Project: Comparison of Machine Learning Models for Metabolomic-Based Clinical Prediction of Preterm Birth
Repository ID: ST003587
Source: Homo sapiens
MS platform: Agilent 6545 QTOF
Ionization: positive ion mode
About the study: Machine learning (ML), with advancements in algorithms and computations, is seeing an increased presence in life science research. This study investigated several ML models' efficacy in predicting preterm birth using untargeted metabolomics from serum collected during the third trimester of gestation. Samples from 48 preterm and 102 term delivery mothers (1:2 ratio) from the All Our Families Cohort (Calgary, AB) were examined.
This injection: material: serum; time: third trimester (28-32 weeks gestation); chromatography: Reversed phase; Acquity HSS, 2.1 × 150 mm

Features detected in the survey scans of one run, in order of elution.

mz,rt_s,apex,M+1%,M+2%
157.083,37,1.4e3,-,-
168.025,44,1.1e3,-,-
91.014,45,4.7e3,11,15
73.532,45,2.6e3,-,-
161.165,45,2.3e3,-,-
126.999,45,1.7e3,17,-
68.982,45,1.4e3,-,-
66.018,45,1.4e3,-,-
146.081,45,8.7e2,-,-
130.086,46,3.5e3,-,-
309.164,46,2.4e3,-,-
133.097,46,1.5e3,-,-
116.071,46,1.2e3,-,-
146.165,46,1.1e3,-,-
156.077,47,1.5e3,-,-
204.957,47,1.3e3,-,-
310.185,47,1.0e3,-,-
272.943,47,1.8e3,-,-
169.095,47,1.7e3,-,-
156.042,47,1.0e3,-,-
189.160,48,2.6e3,11,-
212.040,48,9.7e2,-,-
161.128,48,1.1e3,-,-
191.076,49,6.6e3,5,-
327.050,49,2.1e3,-,-
736.855,49,9.3e2,-,-
838.836,49,6.1e3,8,-
446.886,49,3.7e3,-,-
906.823,49,3.2e3,12,-
310.911,49,2.6e3,-,-
514.873,49,2.1e3,-,-
974.810,49,2.0e3,-,-
582.860,49,1.8e3,-,-
106.950,49,1.7e3,-,-
174.937,49,1.7e3,-,-
650.848,49,1.6e3,-,-
718.835,49,1.5e3,-,-
786.823,49,1.4e3,-,-
854.809,49,1.1e3,-,-
668.867,49,9.9e2,-,-
676.856,49,9.1e2,-,-
378.898,50,4.2e3,-,-
448.178,50,1.8e3,-,-
454.201,50,1.1e3,-,-
416.065,50,5.6e3,11,-
420.883,50,4.4e3,-,-
488.870,50,2.8e3,-,-
556.858,50,2.4e3,-,-
624.845,50,1.8e3,-,-
760.818,50,1.4e3,-,-
354.893,50,1.2e3,-,-
218.919,51,6.0e3,-,-
352.896,51,3.9e3,-,-
221.018,51,3.6e3,-,-
605.180,51,3.3e3,15,-
232.895,51,3.2e3,-,-
553.166,51,1.7e3,-,-
410.855,51,1.6e3,-,-
284.909,51,1.4e3,-,-
234.893,51,1.2e3,-,-
546.830,51,1.0e3,-,-
412.851,51,1.0e3,-,-
484.052,51,2.5e3,-,-
342.867,51,1.2e3,-,-
274.880,51,8.7e2,-,-
364.052,52,2.9e3,-,-
206.893,52,2.2e3,-,-
208.890,52,1.5e3,-,-
200.068,53,1.1e3,-,-
266.849,53,9.2e2,-,-
98.058,54,1.3e3,-,-
152.022,54,3.4e3,-,-
60.080,54,8.5e2,-,-
219.026,54,3.2e3,-,-
129.102,55,6.1e3,6,-
96.922,55,2.8e3,-,-
193.155,55,2.4e3,-,-
90.091,55,1.9e3,-,-
258.817,55,1.6e3,-,-
161.164,55,1.6e3,-,-
156.042,55,1.5e3,-,-
151.144,55,1.5e3,-,-
388.710,55,1.1e3,-,-
98.919,55,1.1e3,-,-
316.775,55,9.9e2,-,-
430.695,55,9.8e2,-,-
312.781,55,9.7e2,-,-
254.823,55,2.8e3,-,-
372.736,55,1.6e3,-,-
314.778,55,1.5e3,-,-
112.895,55,1.1e3,-,-
189.133,55,1.1e3,-,-
256.820,55,3.7e3,-,-
198.862,55,2.1e3,-,-
374.733,55,1.1e3,-,-
272.794,55,9.4e2,-,-
270.796,56,8.6e2,-,-
80.947,56,4.6e3,-,-
219.170,56,2.6e3,-,-
196.864,56,2.3e3,-,-
182.057,56,1.6e3,-,-
191.040,56,1.3e3,-,-
432.691,56,9.6e2,-,-
230.953,56,9.6e2,-,-
139.087,56,8.5e2,-,-
74.096,56,1.8e3,-,-
82.944,57,1.2e3,-,-
383.114,57,1.4e3,-,-
214.141,57,1.1e3,-,-
271.214,57,9.4e2,-,-
102.127,58,2.4e3,-,-
203.141,58,1.9e3,-,-
143.117,58,1.8e3,-,-
153.102,58,1.6e3,-,-
116.106,58,1.5e3,-,-
174.150,58,1.4e3,-,-
261.011,58,1.1e3,-,-
99.092,58,8.8e2,-,-
154.084,58,2.3e3,-,-
123.091,58,1.9e3,-,-
174.122,58,1.9e3,-,-
318.968,58,1.1e3,-,-
172.133,58,9.2e2,-,-
184.107,58,1.5e3,-,-
340.046,58,1.4e3,-,-
302.123,58,1.4e3,-,-
338.049,59,5.0e3,-,-
180.101,59,1.8e3,-,-
158.153,59,1.6e3,-,-
228.125,59,9.5e2,-,-
175.119,59,2.3e3,-,-
169.058,59,1.6e3,-,-
215.139,59,1.4e3,-,-
241.154,60,2.9e3,19,-
158.117,60,1.9e3,-,-
167.087,60,1.9e3,-,-
242.100,60,1.3e3,-,-
174.014,60,1.2e3,-,-
182.080,60,2.6e3,-,-
120.065,60,1.8e3,-,-
212.089,60,1.0e3,-,-
170.079,60,9.6e2,-,-
174.095,60,8.7e2,-,-
115.069,61,4.8e3,-,-
141.068,61,1.4e3,-,-
176.127,61,1.0e3,-,-
213.123,61,2.5e3,-,-
138.053,61,1.9e3,-,-
282.095,61,1.4e3,-,-
188.128,61,2.7e3,-,-
198.073,61,2.3e3,-,-
172.040,61,1.2e3,-,-
244.079,61,9.3e2,-,-
146.092,62,2.6e3,-,-
205.047,62,2.4e3,-,-
160.097,62,2.4e3,-,-
260.113,62,1.8e3,-,-
216.097,62,1.2e3,-,-
152.069,62,9.1e2,-,-
128.070,62,8.7e2,-,-
186.087,62,4.2e3,-,-
150.058,62,3.1e3,-,-
217.118,62,1.4e3,-,-
219.083,62,1.4e3,-,-
208.069,62,1.3e3,-,-
202.108,62,1.3e3,-,-
228.084,62,1.2e3,-,-
226.117,62,1.2e3,-,-
156.063,62,1.2e3,-,-
172.096,62,1.1e3,-,-
299.195,62,9.8e2,-,-
204.123,62,9.6e2,-,-
159.027,62,9.2e2,-,-
223.082,62,8.9e2,-,-
199.108,62,4.6e3,10,-
147.076,62,3.1e3,-,-
186.112,62,2.5e3,-,-
142.047,62,1.2e3,-,-
178.107,62,9.2e2,-,-
184.058,62,8.6e2,-,-
214.070,63,5.5e3,-,-
187.058,63,3.4e3,9,-
231.083,63,3.0e3,-,-
169.035,63,2.9e3,-,-
240.083,63,2.4e3,-,-
229.118,63,2.0e3,-,-
262.127,63,1.4e3,-,-
173.042,63,1.3e3,-,-
220.117,63,3.8e3,9,-
190.107,63,1.8e3,-,-
249.036,63,1.7e3,-,-
205.067,63,1.2e3,-,-
231.044,63,1.0e3,-,-
108.044,63,8.7e2,-,-
130.086,63,5.1e3,8,-
213.036,63,2.5e3,-,-
217.068,63,2.3e3,-,-
289.088,63,1.4e3,-,-
126.054,64,3.1e3,-,-
324.127,64,1.7e3,-,-
127.047,64,1.5e3,-,-
129.065,64,9.6e2,-,-
232.118,64,8.7e2,-,-
188.091,64,1.0e3,-,-
294.153,64,1.1e3,-,-
86.096,65,3.3e3,11,-
243.083,65,9.2e2,-,-
70.065,65,9.3e2,-,-
152.030,65,9.2e2,-,-
204.044,66,1.2e3,-,-
222.096,66,1.0e3,-,-
175.048,66,9.2e2,-,-
133.105,66,1.6e3,-,-
192.086,67,3.3e3,13,-
154.047,68,4.0e3,-,-
229.067,68,4.8e3,-,-
153.065,69,1.5e3,-,-
249.106,69,9.1e2,-,-
100.075,69,8.8e2,-,-
261.021,70,2.4e3,-,-
98.984,70,1.0e3,-,-
224.936,70,8.8e2,-,-
223.048,70,1.5e3,-,-
89.070,70,8.5e2,-,-
131.929,70,1.7e3,-,-
164.920,70,8.5e2,-,-
112.530,71,4.1e3,-,-
104.039,71,1.6e3,-,-
94.504,71,1.5e3,-,-
172.956,72,8.8e2,-,-
209.059,72,2.9e3,-,-
156.036,72,1.7e3,-,-
157.083,72,1.0e3,-,-
238.013,72,2.8e3,-,-
114.024,72,1.5e3,-,-
81.009,72,1.5e3,-,-
103.022,72,3.6e3,-,-
66.004,72,2.3e3,-,-
120.014,72,1.0e3,-,-
85.498,72,8.5e2,-,-
86.517,73,1.9e3,-,-
182.950,73,1.3e3,-,-
72.937,73,2.0e3,-,-
113.030,73,1.2e3,-,-
113.963,73,4.3e3,-,-
215.069,73,4.2e3,-,-
137.019,73,1.1e3,-,-
269.053,74,5.1e3,9,-
192.979,74,4.0e3,-,-
89.507,74,1.8e3,-,-
136.048,74,1.8e3,-,-
188.000,74,1.8e3,-,-
112.990,74,1.4e3,-,-
193.997,74,8.8e2,-,-
270.107,74,1.9e3,-,-
132.003,74,8.8e2,-,-
324.127,75,2.6e3,-,-
156.063,75,1.8e3,-,-
313.079,75,1.6e3,-,-
196.042,75,1.2e3,-,-
140.031,75,1.1e3,-,-
205.047,75,1.0e3,-,-
219.084,75,3.8e3,-,-
162.050,75,1.0e3,-,-
208.068,75,8.4e2,-,-
205.067,75,3.8e3,-,-
284.169,75,2.1e3,-,-
299.028,75,1.9e3,-,-
240.083,75,1.9e3,-,-
222.131,75,1.2e3,-,-
246.097,75,1.1e3,-,-
143.117,75,1.0e3,-,-
274.088,75,9.6e2,-,-
148.096,76,6.3e3,-,-
186.112,76,5.5e3,-,-
146.092,76,5.1e3,-,-
199.108,76,5.0e3,-,-
302.120,76,4.8e3,17,-
202.107,76,4.7e3,-,-
176.091,76,4.3e3,-,-
299.195,76,4.2e3,17,-
104.052,76,4.1e3,-,-
139.050,76,3.7e3,-,-
147.076,76,3.6e3,-,-
204.063,76,2.9e3,-,-
152.031,76,2.8e3,-,-
203.138,76,2.6e3,-,-
100.075,76,2.6e3,-,-
158.117,76,2.4e3,-,-
219.098,76,2.4e3,-,-
216.122,76,2.3e3,-,-
184.106,76,2.2e3,-,-
230.063,76,2.2e3,-,-
128.070,76,2.2e3,-,-
172.096,76,1.9e3,-,-
179.080,76,1.9e3,-,-
312.110,76,1.9e3,-,-
102.055,76,1.9e3,-,-
152.069,76,1.9e3,-,-
254.121,76,1.7e3,-,-
267.058,76,1.7e3,-,-
231.046,76,1.6e3,-,-
388.228,76,1.6e3,-,-
201.123,76,1.5e3,-,-
187.108,76,1.5e3,-,-
247.129,76,1.4e3,-,-
206.102,76,1.4e3,-,-
194.618,76,1.4e3,-,-
226.107,76,1.3e3,-,-
132.065,76,1.3e3,-,-
263.109,76,1.2e3,-,-
162.076,76,1.1e3,-,-
230.110,76,1.1e3,-,-
112.050,76,1.0e3,-,-
232.086,76,1.0e3,-,-
226.044,76,9.4e2,-,-
292.138,76,9.3e2,-,-
381.135,76,9.0e2,-,-
129.102,76,9.0e2,-,-
315.001,76,8.7e2,-,-
142.122,76,8.5e2,-,-
102.127,76,5.9e3,-,-
95.049,76,4.9e3,-,-
153.040,76,3.9e3,-,-
216.097,76,3.4e3,26,-
244.126,76,3.4e3,-,-
344.132,76,3.3e3,18,-
174.150,76,3.3e3,-,-
138.052,76,3.2e3,-,-
215.174,76,2.9e3,-,-
232.117,76,2.9e3,-,-
337.145,76,2.9e3,18,47
208.153,76,2.7e3,-,-
260.112,76,2.6e3,-,-
215.138,76,2.6e3,-,-
156.101,76,2.5e3,-,-
318.118,76,2.1e3,-,-
126.065,76,2.0e3,-,-
116.106,76,2.0e3,-,-
204.124,76,2.0e3,-,-
98.096,76,2.0e3,-,-
228.122,76,1.9e3,-,-
259.128,76,1.9e3,-,-
287.649,76,1.9e3,-,-
247.078,76,1.8e3,-,-
308.132,76,1.8e3,20,-
234.097,76,1.7e3,-,-
84.044,76,1.7e3,-,-
172.133,76,1.6e3,-,-
248.112,76,1.6e3,-,-
297.179,76,1.6e3,34,-
158.091,76,1.6e3,-,-
191.020,76,1.4e3,-,-
214.142,76,1.4e3,-,-
323.194,76,1.4e3,-,-
227.102,76,1.4e3,-,-
305.083,76,1.4e3,-,-
200.127,76,1.3e3,-,-
288.145,76,1.3e3,-,-
155.081,76,1.3e3,-,-
234.132,76,1.1e3,-,-
170.081,76,1.1e3,-,-
167.089,76,1.1e3,-,-
223.106,76,1.0e3,-,-
211.107,76,1.0e3,-,-
204.086,76,1.0e3,-,-
326.123,76,9.6e2,-,-
250.127,76,9.5e2,-,-
357.164,76,9.2e2,-,-
125.072,76,8.7e2,-,-
211.068,76,8.7e2,-,-
224.089,76,8.6e2,-,-
103.054,76,8.5e2,-,-
56.049,76,8.4e2,-,-
110.059,76,4.8e3,-,-
160.107,76,4.5e3,-,-
166.085,76,3.6e3,-,-
242.099,76,3.5e3,-,-
241.154,76,3.1e3,20,-
186.148,76,2.7e3,-,-
154.084,76,2.5e3,-,-
138.090,76,2.5e3,-,-
198.112,76,2.5e3,-,-
190.052,76,2.1e3,-,-
214.106,76,2.0e3,-,-
146.117,76,2.0e3,-,-
188.091,76,1.7e3,-,-
184.058,76,1.7e3,-,-
143.032,76,1.7e3,-,-
236.999,76,1.5e3,-,-
318.078,76,1.4e3,-,-
209.089,76,1.4e3,-,-
206.138,76,1.3e3,-,-
167.079,76,1.1e3,-,-
227.139,76,1.1e3,-,-
340.148,76,1.1e3,-,-
171.112,76,9.8e2,-,-
157.097,76,9.6e2,-,-
128.106,76,9.2e2,-,-
305.119,77,4.0e3,-,-
